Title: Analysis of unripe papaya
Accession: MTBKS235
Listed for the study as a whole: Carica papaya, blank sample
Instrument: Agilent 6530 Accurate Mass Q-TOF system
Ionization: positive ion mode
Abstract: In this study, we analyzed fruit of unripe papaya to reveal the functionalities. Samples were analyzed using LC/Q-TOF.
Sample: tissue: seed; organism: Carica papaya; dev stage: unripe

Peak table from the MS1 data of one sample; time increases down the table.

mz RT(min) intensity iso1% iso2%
726.621 38.68 1.3e3 - -
254.208 38.69 2.5e3 - -
427.308 38.71 1.2e3 - -
758.215 38.73 1.3e3 - -
686.197 38.73 1.6e3 38 -
698.590 38.74 1.6e3 - -
444.386 38.77 1.3e3 - -
449.331 38.78 1.3e3 - -
684.561 38.78 2.0e3 - -
698.581 38.78 1.9e3 52 -
117.091 38.78 1.4e3 - -
279.157 38.78 2.2e3 29 -
226.179 38.78 1.9e3 - -
172.096 38.80 2.1e3 - -
114.090 38.80 1.5e3 - -
688.500 38.80 1.5e3 50 -
573.429 38.80 1.5e3 - -
239.131 38.82 3.5e3 - -
392.288 38.82 2.2e3 - -
228.197 38.83 3.0e3 - -
629.376 38.83 1.6e3 - -
685.563 38.83 1.2e3 - -
172.099 38.84 2.0e3 - -
179.069 38.84 1.2e3 - -
572.429 38.85 1.8e3 - -
740.637 38.85 1.4e3 - -
155.150 38.86 1.4e3 - -
244.189 38.87 1.5e3 - -
444.390 38.87 1.6e3 - -
628.371 38.88 3.4e3 - -
688.498 38.88 3.1e3 - -
420.314 38.88 2.8e3 - -
312.360 38.88 1.4e3 - -
991.819 38.88 1.3e3 77 -
689.500 38.89 1.6e3 - -
740.630 38.89 1.8e3 - -
114.090 38.90 1.4e3 - -
427.367 38.91 2.4e3 - -
193.141 38.92 1.3e3 - -
758.214 38.94 1.2e3 - -
369.424 38.95 3.1e3 - -
363.251 38.95 1.4e3 34 -
427.373 38.95 2.5e3 - -
590.436 38.95 1.2e3 - -
312.362 38.95 1.2e3 - -
155.145 38.96 1.4e3 - -
572.431 38.96 1.2e3 - -
444.390 38.98 1.5e3 - -
193.145 38.98 1.2e3 - -
700.567 38.99 1.2e3 - -
452.318 38.99 1.6e3 - -
685.556 38.99 1.4e3 - -
449.331 39.00 1.5e3 - -
254.209 39.03 2.9e3 - -
155.148 39.03 1.3e3 - -
445.393 39.03 1.2e3 - -
256.225 39.04 3.1e3 - -
444.388 39.04 1.6e3 - -
640.581 39.05 3.5e3 43 -
452.315 39.05 1.6e3 - -
312.357 39.05 1.5e3 - -
272.219 39.05 2.7e3 - -
472.406 39.05 1.5e3 - -
510.410 39.07 2.0e3 - -
656.530 39.07 1.3e3 - -
228.194 39.08 2.6e3 - -
494.561 39.10 1.7e3 35 -
447.343 39.10 1.5e3 - -
312.360 39.10 1.4e3 - -
685.563 39.10 1.4e3 - -
444.393 39.10 1.4e3 - -
452.328 39.11 1.3e3 - -
193.143 39.12 1.3e3 - -
510.416 39.12 1.8e3 - -
244.190 39.12 1.3e3 - -
684.559 39.13 2.4e3 - -
712.598 39.13 1.4e3 - -
230.245 39.13 1.4e3 - -
704.513 39.13 1.3e3 - -
420.319 39.14 3.1e3 - -
427.304 39.14 1.4e3 - -
677.435 39.14 1.2e3 - -
699.588 39.17 1.3e3 - -
226.179 39.17 1.7e3 - -
516.421 39.18 1.2e3 - -
629.374 39.18 1.4e3 - -
663.462 39.18 1.3e3 - -
726.610 39.19 1.5e3 - -
228.196 39.19 2.2e3 - -
377.268 39.26 2.4e3 - -
447.344 39.26 1.4e3 - -
568.471 39.26 1.2e3 - -
502.406 39.29 1.5e3 - -
444.393 39.30 1.6e3 - -
452.328 39.30 1.2e3 - -
433.325 39.31 1.2e3 - -
172.096 39.31 2.4e3 - -
686.191 39.32 1.2e3 - -
516.419 39.33 1.3e3 - -
712.598 39.35 1.6e3 - -
130.158 39.35 1.8e3 - -
449.329 39.35 1.6e3 - -
155.149 39.35 1.4e3 - -
610.570 39.35 1.3e3 53 -
179.068 39.35 1.2e3 - -
115.085 39.37 2.7e3 - -
502.401 39.37 1.3e3 - -
447.345 39.38 1.3e3 45 -
616.455 39.38 1.3e3 - -
377.265 39.40 3.6e3 - -
480.421 39.40 1.4e3 - -
427.307 39.42 1.3e3 - -
686.194 39.42 1.2e3 - -
758.214 39.43 1.2e3 - -
502.404 39.44 1.4e3 - -
172.096 39.44 2.1e3 - -
685.561 39.44 1.2e3 - -
452.317 39.44 1.2e3 - -
436.394 39.45 2.2e3 35 -
696.637 39.46 1.2e3 - -
279.157 39.47 2.5e3 - -
629.370 39.47 1.2e3 - -
449.331 39.51 1.5e3 - -
226.180 39.51 1.4e3 - -
699.588 39.53 1.2e3 - -
405.295 39.53 1.3e3 - -
726.615 39.54 1.7e3 - -
449.327 39.54 1.3e3 - -
392.366 39.55 2.1e3 - -
155.149 39.55 1.5e3 - -
226.177 39.56 2.2e3 - -
519.133 39.56 1.5e3 - -
312.358 39.56 1.3e3 - -
696.639 39.56 1.2e3 46 -
452.318 39.60 1.2e3 - -
537.346 39.61 1.3e3 - -
540.157 39.62 2.7e3 - -
449.331 39.63 1.4e3 - -
663.463 39.64 1.3e3 - -
685.563 39.64 1.3e3 - -
730.504 39.64 1.2e3 - -
696.641 39.64 1.2e3 - -
844.677 39.66 1.7e3 - -
586.430 39.66 1.3e3 - -
741.627 39.67 1.2e3 - -
122.095 39.68 1.3e3 - -
628.376 39.68 1.8e3 - -
660.487 39.68 1.2e3 - -
226.178 39.68 2.1e3 - -
712.600 39.69 2.0e3 66 -
788.624 39.69 1.3e3 - -
528.413 39.69 1.2e3 - -
399.233 39.69 1.2e3 - -
228.194 39.69 3.1e3 - -
193.142 39.70 1.2e3 - -
452.318 39.71 1.5e3 - -
740.630 39.71 2.5e3 - -
684.565 39.72 2.4e3 - -
377.266 39.72 1.3e3 - -
433.326 39.73 1.3e3 - -
172.095 39.73 2.5e3 - -
698.586 39.73 3.0e3 - -
244.188 39.74 1.6e3 - -
444.396 39.75 2.6e3 - -
628.370 39.75 2.3e3 - -
741.629 39.75 1.4e3 - -
788.625 39.76 1.2e3 80 -
489.393 39.76 1.3e3 - -
155.147 39.76 1.3e3 - -
528.408 39.76 1.2e3 - -
726.614 39.77 2.4e3 - -
699.588 39.77 1.5e3 - -
312.359 39.77 1.2e3 - -
130.049 39.77 2.0e3 - -
516.421 39.79 1.5e3 - -
572.461 39.79 1.2e3 55 -
572.472 39.80 1.6e3 43 -
449.327 39.81 1.6e3 - -
158.080 39.81 1.3e3 - -
445.404 39.84 1.6e3 - -
613.177 39.85 2.8e3 - -
455.402 39.87 1.2e3 - -
279.159 39.88 2.0e3 - -
572.468 39.90 1.3e3 - -
155.148 39.90 1.4e3 - -
740.630 39.92 2.3e3 - -
449.342 39.92 1.9e3 - -
614.175 39.92 1.4e3 - -
532.408 39.96 2.0e3 - -
685.199 39.96 1.2e3 - -
340.390 39.96 2.2e3 - -
614.180 39.96 1.2e3 - -
698.581 39.97 1.9e3 - -
447.343 39.98 1.2e3 - -
452.324 39.99 1.2e3 - -
471.410 40.00 1.6e3 - -
600.449 40.00 1.4e3 50 -
589.455 40.00 1.4e3 - -
472.428 40.03 2.5e3 - -
315.250 40.03 2.2e3 - -
